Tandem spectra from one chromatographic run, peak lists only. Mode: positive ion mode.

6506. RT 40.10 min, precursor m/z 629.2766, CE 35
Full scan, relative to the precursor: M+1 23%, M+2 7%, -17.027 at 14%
# ++++ above 70% of base peak
467.3143
# ++ 10-30%
335.0646 496.5754 497.2609 539.1658 611.0246
# + below 10%
229.2233 291.2483 360.3102 391.2657 399.3352 437.3447 438.9374 446.4059 449.6740 453.3080 474.9095 481.1989 484.1567 487.2817 493.1121 513.1591 514.1992 529.4280 567.2791 568.0316 570.3920 583.2649 584.4148 585.1736 587.2596 593.0969 597.9445 609.5833 612.0216 619.7755

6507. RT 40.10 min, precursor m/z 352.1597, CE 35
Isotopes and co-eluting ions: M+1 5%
# ++++ above 70% of base peak
248.9491 333.8505
# +++ 30-70%
309.2488 324.1539 334.7584 335.7131
# ++ 10-30%
175.9749 234.0765 254.0029 264.1175 279.2566 293.2764 308.3456 329.0757
# + below 10%
186.2160 288.3015 317.3286 323.4008

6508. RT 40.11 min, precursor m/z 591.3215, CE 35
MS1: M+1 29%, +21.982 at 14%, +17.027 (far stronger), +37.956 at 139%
# ++++ above 70% of base peak
573.5167
# +++ 30-70%
275.2272 415.1764 572.6426 582.0312
# ++ 10-30%
264.9818 340.9694 381.1866 410.3422 429.1312 459.3917 471.2114 491.2330 500.5953 510.6550 519.3558 547.4864 555.5439
# + below 10%
226.7532 303.2706 333.3983 398.2302 425.9113 441.2334 462.1139 470.4570 477.4473 479.2563 481.4918 503.2955 530.5847 533.5110 537.1934 544.8436 548.2219 558.9597

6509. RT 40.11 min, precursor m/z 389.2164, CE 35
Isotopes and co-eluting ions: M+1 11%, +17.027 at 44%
# ++++ above 70% of base peak
226.9819 371.2167
# +++ 30-70%
357.1475 361.0666 362.1876
# ++ 10-30%
126.9071 170.8523 187.1890 193.1347 193.9469 206.7723 208.9689 231.1590 245.1964 257.0815 285.1387 306.2905 321.7863 329.1530 339.3049 343.1177 344.7405 345.3852 359.9869 372.1970
# + below 10%
151.1595 200.8929 203.9261 273.1066 300.8230 325.3125 331.3642 347.0386 359.3622

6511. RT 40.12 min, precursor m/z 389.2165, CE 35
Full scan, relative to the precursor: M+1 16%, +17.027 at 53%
# ++++ above 70% of base peak
227.1002 357.3772
# +++ 30-70%
228.1516 247.2420 260.1403 284.8040 299.1313 300.2423 327.3872 329.0989 344.2380 353.2725 362.8764 371.2490 372.3666
# ++ 10-30%
163.1783 169.1655 172.0784 181.1790 189.0956 194.1337 209.1464 231.2275 235.0196 243.2226 267.2110 268.8894 273.2335 314.1730 314.9351 333.0050 335.1985 339.3109 343.2338 345.1755 374.0962

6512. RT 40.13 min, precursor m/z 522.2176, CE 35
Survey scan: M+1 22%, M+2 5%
# ++++ above 70% of base peak
346.2174 504.1992
# +++ 30-70%
342.3151 513.9567
# ++ 10-30%
164.1665 206.2064 227.1991 256.1089 322.3412 339.0370 359.9728 365.0726 412.4459 420.0178 434.7320 457.7048 481.0508 486.9041 494.0177 499.8690 505.2077
# + below 10%
210.1985 228.2759 325.0942 341.2848 344.1954 356.1918 358.0684 367.9968 371.7734 391.4803 445.1710 476.5596 477.8196 490.1771 492.2845

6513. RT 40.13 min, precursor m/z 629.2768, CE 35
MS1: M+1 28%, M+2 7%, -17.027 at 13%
# ++++ above 70% of base peak
467.3884
# ++ 10-30%
335.1518 497.0352 611.2575
# + below 10%
273.1149 339.2311 360.2235 364.1932 367.2755 378.7503 397.6830 419.4134 435.3160 439.3844 446.1375 448.4777 452.7321 453.4819 466.1846 468.3800 496.4155 508.1756 509.4649 514.3259 525.4807 539.0427 547.6857 557.0096 564.6260 583.5513 584.4277 585.3021 593.1762 597.3009 607.3495 610.2731

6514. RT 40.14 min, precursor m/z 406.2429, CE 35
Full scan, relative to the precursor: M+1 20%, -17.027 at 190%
# ++++ above 70% of base peak
349.3938 388.1953
# +++ 30-70%
167.8516 269.3076 299.8598 360.2813 361.3612 389.2094 397.1425 397.7796
# ++ 10-30%
212.1704 299.1856 316.2017 346.2083 362.2102 374.1313 379.2354 404.1582
# + below 10%
137.0426 196.8354 285.0922 288.2536 331.1753 378.2675

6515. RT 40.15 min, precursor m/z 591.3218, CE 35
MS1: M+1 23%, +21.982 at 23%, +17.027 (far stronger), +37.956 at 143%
# ++++ above 70% of base peak
573.2874
# +++ 30-70%
275.1716
# ++ 10-30%
303.2647 339.3331 415.3122 416.3201 429.0409 470.1747 472.1741 505.2287 510.6170 543.0619 545.2868 547.3307
# + below 10%
232.0200 262.3156 279.2351 287.2950 343.2500 353.0234 371.1214 381.1550 385.4233 397.0779 414.7028 419.2256 420.4257 423.3510 425.9850 433.1023 462.3814 465.2458 468.3416 495.9025 563.5454 582.0923

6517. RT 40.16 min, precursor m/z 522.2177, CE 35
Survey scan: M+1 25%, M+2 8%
# ++++ above 70% of base peak
504.2469
# +++ 30-70%
346.2943 360.1824 390.1853
# ++ 10-30%
192.8862 215.0945 227.9888 320.7693 342.1573 375.1876 388.1942 448.1767 460.7610 468.1711 478.1381 486.2219
# + below 10%
174.9269 250.1198 307.2520 314.3206 341.0968 344.2291 352.0552 370.9047 393.2030 400.9370 402.1732 407.4131 418.1216 436.7228 474.1951 477.2814 487.0576 493.1973 494.5793 505.4450

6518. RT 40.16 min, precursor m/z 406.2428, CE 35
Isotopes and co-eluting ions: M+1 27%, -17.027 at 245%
# ++++ above 70% of base peak
349.2823 388.1363
# +++ 30-70%
244.1536 258.1596 389.3149
# ++ 10-30%
195.9395 243.1477 257.2477 305.1218 330.7646 332.2190 348.0981 352.3224 353.1644 378.4564 391.1324 392.1714
# + below 10%
303.9366 343.0742 362.3411 364.1022 396.8307

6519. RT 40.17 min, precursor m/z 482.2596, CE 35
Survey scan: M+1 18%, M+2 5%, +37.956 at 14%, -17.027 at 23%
# ++++ above 70% of base peak
464.1859
# ++ 10-30%
301.1842 302.3527 316.3188 320.2149 331.1870 358.9047 361.3097 394.0130 425.2995 445.9659 465.2353
# + below 10%
249.1777 303.3316 332.9706 341.1920 349.3884 350.0895 351.4285 359.9787 370.7224 373.2385 378.2611 381.1980 392.1532 393.2745 395.4624 396.4620 400.3705 405.7703 429.0432 436.5175 438.3156 439.0811 452.3192 473.3065

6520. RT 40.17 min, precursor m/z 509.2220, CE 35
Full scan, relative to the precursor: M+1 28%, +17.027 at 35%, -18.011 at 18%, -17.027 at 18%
# ++++ above 70% of base peak
347.2333 491.1245
# ++ 10-30%
226.1454 245.2659 333.2643 421.3741 465.2958 471.1674 481.1910 492.0153 499.5925
# + below 10%
160.9290 212.7862 278.8264 311.1638 329.3448 341.0906 377.0577 391.2322 392.8423 401.2698 405.8391 413.1454 417.2615 425.2850 429.4417 432.4272 437.3206 445.5323 451.0293 463.2784 472.4182 473.3938 474.2278 479.3702 495.7673

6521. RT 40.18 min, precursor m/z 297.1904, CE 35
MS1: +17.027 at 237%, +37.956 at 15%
# ++++ above 70% of base peak
103.0029
# +++ 30-70%
133.0140 146.9751 177.0829 279.1251
# ++ 10-30%
209.1671 221.0608 253.1335 265.1202 269.1363
# + below 10%
88.9880 94.9241 127.0193 135.1357 191.1023 207.0529 223.1285 225.1207 237.1030 242.9299 249.0717 255.1611 256.1683 267.1324 274.1065 281.2041 281.8874

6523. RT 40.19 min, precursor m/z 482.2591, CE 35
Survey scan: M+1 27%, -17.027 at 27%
# ++++ above 70% of base peak
464.1216
# +++ 30-70%
446.1219
# ++ 10-30%
295.0132 301.9541 320.0939 332.7597 334.1484 361.0934 438.1483 439.0996 447.3618 464.8955
# + below 10%
220.0021 240.0654 274.2197 282.1375 290.3375 293.3643 299.1627 302.7026 318.3182 326.6883 336.1685 343.0303 350.2494 359.0038 380.2351 381.2186 382.3196 392.0186 395.2677 410.4735 436.2760 451.2292 451.9468 467.5047

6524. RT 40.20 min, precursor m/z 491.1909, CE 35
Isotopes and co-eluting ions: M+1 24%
# ++++ above 70% of base peak
160.9587 163.0271 311.2723 323.0687 473.1815
# +++ 30-70%
216.9469 329.2268 341.1110 455.2415
# ++ 10-30%
187.1180 198.9894 243.2144 291.1502 301.0698 315.1570 425.2549 427.4065 428.6772 447.2201 461.1203 473.9211
# + below 10%
175.1767 189.0100 207.0530 219.0795 225.0971 273.2116 296.9711 353.1094 358.9855 362.1541 374.8640 434.6506 437.1477 443.2913 474.5612

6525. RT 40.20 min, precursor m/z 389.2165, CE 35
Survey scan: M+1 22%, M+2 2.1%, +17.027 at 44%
# ++++ above 70% of base peak
372.1196
# ++ 10-30%
120.9824 178.0571 192.9664 226.2751 227.0482 228.1378 232.2841 252.1013 301.0004 328.3155 333.3759 348.4125 355.1641 358.3941 380.6759 381.4157
# + below 10%
125.0783 147.8371 159.1281 169.0223 184.0932 235.2592 285.7384 289.1740 303.9755 315.0920 316.2654 318.7372 320.0971 325.2810 339.8096 343.2963 362.3501 363.2801 372.9520

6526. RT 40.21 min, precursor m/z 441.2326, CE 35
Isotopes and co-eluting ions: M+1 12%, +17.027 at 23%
# ++++ above 70% of base peak
423.1562
# +++ 30-70%
289.1233
# ++ 10-30%
279.0477 295.0417 397.2042 424.3218
# + below 10%
175.1255 189.1139 193.0978 227.2697 235.0081 240.8378 243.2318 250.2482 255.3032 260.8084 263.2672 267.3368 275.2902 282.1801 284.2840 286.9514 304.9805 316.2842 355.0139 359.2976 367.2386 367.8914 390.0741 399.0692 404.8059 406.3164 411.1567 412.9116 432.0271 433.0145

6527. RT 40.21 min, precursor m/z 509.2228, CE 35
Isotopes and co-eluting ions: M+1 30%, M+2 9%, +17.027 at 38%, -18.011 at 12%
# ++++ above 70% of base peak
347.2930 491.3458
# +++ 30-70%
421.3041
# ++ 10-30%
263.1475 333.3528 465.3018 490.7296
# + below 10%
215.0383 224.0012 225.1314 226.0947 255.3212 274.1317 285.0683 311.1757 318.9364 320.8419 329.3016 331.9587 335.3029 348.3471 351.8848 362.4181 377.2473 401.4077 406.3105 423.1265 449.1260 451.2841 455.1291 464.1965 466.1630 468.4360 473.0606 481.3306 501.3157

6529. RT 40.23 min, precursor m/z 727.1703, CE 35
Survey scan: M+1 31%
# ++++ above 70% of base peak
566.1375
# +++ 30-70%
317.0957 318.1055
# ++ 10-30%
479.4952 480.3171 565.0071 710.2313
# + below 10%
275.0426 286.1063 296.3510 326.9963 359.2564 360.1166 383.0101 393.6691 432.9160 443.1987 497.4507 500.0412 521.9724 522.7872 547.9301 552.5175 570.5143 595.3396 604.6202 608.0113 636.5261 641.2297 662.0935 665.6412 683.2275 684.4185 692.2111 696.7477 709.4283

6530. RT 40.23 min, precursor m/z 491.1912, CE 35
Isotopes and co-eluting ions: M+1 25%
# ++++ above 70% of base peak
163.0198 323.1785 473.0737
# +++ 30-70%
161.0554 311.1478 341.1216 455.1600
# ++ 10-30%
187.1227 217.0757 242.7292 301.1772 315.2083 319.1902 329.2870 358.8863 447.3630
# + below 10%
174.9728 176.9460 179.0928 199.1010 201.1899 287.1663 291.1469 295.0608 328.3582 331.1965 339.0493 367.2024 369.7580 383.1181 393.3024 425.3218 430.2342 431.4402 443.0605 446.3790

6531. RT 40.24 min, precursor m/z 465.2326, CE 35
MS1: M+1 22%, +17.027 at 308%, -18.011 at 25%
# ++++ above 70% of base peak
447.2594
# ++ 10-30%
303.1660 381.3504 429.2065
# + below 10%
153.0476 156.9651 165.8876 172.9926 203.1093 267.1802 276.1266 285.1769 299.1891 300.9474 302.2952 311.2238 315.0615 319.1510 320.1966 322.9106 333.0652 336.1444 344.3429 360.7662 363.2495 369.1234 373.4447 375.3526 405.3455 406.2030 419.3904 421.2399 437.3708 445.4055 449.3338 456.1449

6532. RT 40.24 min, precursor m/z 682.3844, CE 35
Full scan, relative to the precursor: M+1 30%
# ++++ above 70% of base peak
503.2042
# ++ 10-30%
429.1713 664.0640
# + below 10%
251.2010 295.2227 339.0322 385.2130 411.0602 427.2034 458.0944 467.1506 476.2126 482.2405 500.1060 524.1771 543.3736 544.1946 562.1536 610.8046 628.1179 646.1873

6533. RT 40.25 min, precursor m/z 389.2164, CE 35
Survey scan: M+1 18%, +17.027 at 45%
# ++++ above 70% of base peak
372.1701
# ++ 10-30%
172.8066 228.1649 301.8181 312.0247 325.8157 354.2733 355.2161 358.1669 360.1606 373.1061
# + below 10%
139.1740 206.2224 227.1566 240.2700 249.2550 256.0537 268.8692 277.2032 292.3077 300.9705 307.2992 316.0589 318.1634 319.0666 321.1053 326.6685 330.0020 344.3904 359.2302 361.2096 363.4398 368.8998 376.2369

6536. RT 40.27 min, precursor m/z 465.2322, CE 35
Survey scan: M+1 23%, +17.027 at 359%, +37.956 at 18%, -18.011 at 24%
# ++++ above 70% of base peak
447.2210
# ++ 10-30%
429.2704
# + below 10%
136.8797 217.0414 235.0521 258.9975 265.8664 267.1622 268.2375 285.1136 287.2593 301.2374 302.1620 303.2761 315.1566 319.2919 329.2285 330.6667 333.2908 357.4112 372.3577 374.6925 377.3665 387.9647 403.3530 404.4354 408.1978 416.8349 422.1961 426.0357 435.3645 437.1575 448.3314 451.7133 455.6949 456.7946

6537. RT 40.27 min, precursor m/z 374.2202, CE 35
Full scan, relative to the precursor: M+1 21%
# ++++ above 70% of base peak
329.2870 356.3291
# +++ 30-70%
246.9706 254.2812 297.0578 309.2905 328.3555 339.3348 346.3112 357.4015
# ++ 10-30%
135.0233 184.0912 238.2824 260.1601 282.2538 315.2978 330.3864 342.1336

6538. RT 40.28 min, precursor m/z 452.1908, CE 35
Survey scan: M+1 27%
# ++++ above 70% of base peak
288.1678
# +++ 30-70%
270.1361
# ++ 10-30%
393.2892
# + below 10%
143.9954 252.1808 306.2696 390.2728 394.3726 408.3052

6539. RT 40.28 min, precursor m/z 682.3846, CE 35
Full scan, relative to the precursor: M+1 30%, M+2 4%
# ++++ above 70% of base peak
503.1486
# ++ 10-30%
429.2151 664.2018
# + below 10%
295.1778 309.1119 339.2515 385.1503 411.1266 467.0803 476.3056 482.3798 484.9608 524.2128 543.2003 544.2026 611.0317 628.1826 646.1172

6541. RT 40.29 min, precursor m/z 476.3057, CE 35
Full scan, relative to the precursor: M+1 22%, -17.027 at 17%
# ++++ above 70% of base peak
459.2268
# + below 10%
265.0453

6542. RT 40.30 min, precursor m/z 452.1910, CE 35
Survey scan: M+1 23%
# ++++ above 70% of base peak
288.1454
# +++ 30-70%
270.2124
# ++ 10-30%
144.0880
# + below 10%
252.2400 306.1812 390.3399 393.2180 394.2760 408.2878

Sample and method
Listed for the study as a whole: Petroselinum crispum, blank sample
Acquired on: LTQ-FT (Thermo Fisher Scientific)
Run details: tissue: shoot; treatment: greenhouse grown; organism: Petroselinum crispum; cultivar: Paramount
Title: LC-MS analysis of parsley
